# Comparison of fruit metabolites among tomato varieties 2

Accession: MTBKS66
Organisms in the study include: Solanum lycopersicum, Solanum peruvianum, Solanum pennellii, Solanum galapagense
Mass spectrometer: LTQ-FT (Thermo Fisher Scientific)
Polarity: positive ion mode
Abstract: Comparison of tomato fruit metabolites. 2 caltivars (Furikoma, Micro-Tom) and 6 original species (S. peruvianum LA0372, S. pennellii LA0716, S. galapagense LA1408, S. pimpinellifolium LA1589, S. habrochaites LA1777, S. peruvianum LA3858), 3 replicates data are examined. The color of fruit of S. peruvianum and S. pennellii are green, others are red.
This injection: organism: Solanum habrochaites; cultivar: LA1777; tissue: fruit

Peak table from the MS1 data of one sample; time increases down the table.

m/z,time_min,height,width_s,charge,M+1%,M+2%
235.181,20.95,3.6e5,30,-,-,-
719.316,20.98,1.8e5,7,1,27,-
1030.527,21.01,1.9e6,6,1,52,-
574.376,21.01,6.5e5,8,1,28,-
515.766,21.01,5.5e5,6,2,59,-
611.163,21.01,3.0e5,8,1,26,-
457.157,21.01,1.0e5,8,-,-,-
142.098,21.01,9.1e4,24,-,-,-
1062.556,21.04,3.6e5,6,1,55,16
465.104,21.06,9.5e5,8,1,19,-
465.097,21.06,1.3e5,8,-,-,-
595.168,21.09,1.9e5,7,1,28,-
737.327,21.12,2.7e5,9,1,38,-
757.332,21.12,2.0e5,7,1,42,-
499.219,21.15,5.0e5,7,1,22,-
661.274,21.15,1.6e5,7,-,-,-
481.208,21.15,1.4e5,7,-,-,-
429.213,21.18,1.5e5,12,1,15,-
625.182,21.21,2.7e5,5,-,-,-
577.395,21.24,9.1e5,8,1,21,-
457.157,21.24,4.7e5,7,1,20,-
414.338,21.24,1.6e5,11,-,-,-
619.211,21.24,9.4e4,6,-,-,-
525.287,21.24,8.6e4,11,2,74,-
1032.548,21.26,1.9e7,8,1,55,19
576.393,21.26,4.6e6,8,1,34,4
688.701,21.26,2.1e6,6,3,114,-
1033.061,21.26,7.9e5,5,-,-,-
1033.487,21.26,4.1e5,6,1,14,-
516.765,21.26,3.9e5,8,2,37,-
738.452,21.26,3.4e5,8,1,36,-
435.749,21.26,2.8e5,6,2,41,-
295.104,21.26,1.4e5,8,-,-,-
516.776,21.29,4.1e6,8,2,44,-
870.498,21.29,3.4e5,8,1,46,-
900.508,21.29,1.9e5,8,-,-,-
450.756,21.29,9.0e4,6,-,-,-
609.289,21.31,1.7e5,10,-,-,-
251.165,21.34,1.1e5,8,-,-,-
235.181,21.37,3.4e5,17,-,-,-
589.252,21.37,1.2e5,5,-,-,-
505.135,21.40,5.7e5,10,1,20,-
575.271,21.48,2.0e5,9,1,31,-
573.256,21.51,1.3e5,7,1,33,22
551.104,21.54,3.2e5,9,1,26,-
589.250,21.54,1.4e5,7,1,28,-
823.326,21.61,5.2e5,8,1,36,9
661.273,21.61,1.4e5,8,1,32,-
643.263,21.61,1.1e5,8,-,-,-
621.184,21.61,8.7e4,10,1,29,-
371.207,21.64,8.1e5,10,1,17,-
431.229,21.67,1.6e5,16,1,22,-
413.218,21.71,1.2e5,12,1,23,-
507.151,21.74,4.7e5,10,1,24,-
683.220,21.74,1.3e5,8,1,23,-
503.193,21.74,1.0e5,8,-,-,-
429.213,21.81,9.1e5,10,1,17,-
267.159,21.81,6.0e5,8,-,-,-
857.420,21.81,2.8e5,6,-,-,-
269.175,21.81,1.6e5,10,-,-,-
429.207,21.81,1.3e5,10,1,19,-
267.159,21.84,5.8e5,10,-,-,-
446.240,21.84,2.1e5,10,1,18,-
376.039,21.91,3.9e5,84,-,-,-
235.181,21.91,3.5e5,43,-,-,-
413.218,21.94,9.2e4,10,-,-,-
499.219,22.01,7.2e5,8,1,22,-
481.208,22.01,2.0e5,8,-,-,-
678.300,22.01,1.4e5,12,1,24,-
1092.566,22.04,9.1e5,7,1,59,19
546.785,22.04,8.5e5,7,2,52,-
636.413,22.04,7.4e5,7,1,32,-
555.298,22.04,1.3e5,7,1,10,-
457.157,22.04,1.0e5,7,-,-,-
371.207,22.10,8.8e4,7,-,-,-
449.109,22.13,8.6e4,7,-,-,-
235.181,22.19,3.6e5,12,-,-,-
1034.522,22.22,1.4e5,9,1,41,16
1034.560,22.25,1.6e6,7,1,54,17
517.782,22.25,1.1e6,7,2,56,-
578.407,22.25,9.7e5,7,1,40,-
499.219,22.25,3.6e5,9,1,20,3
526.295,22.25,2.1e5,7,2,39,-
661.275,22.25,1.9e5,9,1,28,-
457.157,22.25,1.6e5,7,-,-,-
142.098,22.25,9.9e4,36,-,-,-
370.169,22.28,1.4e5,7,-,-,-
481.208,22.28,1.2e5,9,-,-,-
479.120,22.28,1.1e5,9,-,-,-
513.198,22.34,1.4e5,7,-,-,-
609.283,22.37,3.1e5,84,-,-,-
517.135,22.37,1.2e5,9,-,-,-
388.161,22.37,9.7e4,8,-,-,-
429.212,22.40,1.5e5,8,-,-,-
499.182,22.43,2.1e5,8,1,25,-
378.036,22.50,4.0e5,84,1,3,29
499.218,22.50,2.1e5,8,1,22,-
481.228,22.53,1.9e5,9,1,20,-
330.134,22.53,1.4e5,7,1,16,-
410.145,22.62,2.6e6,8,1,20,1
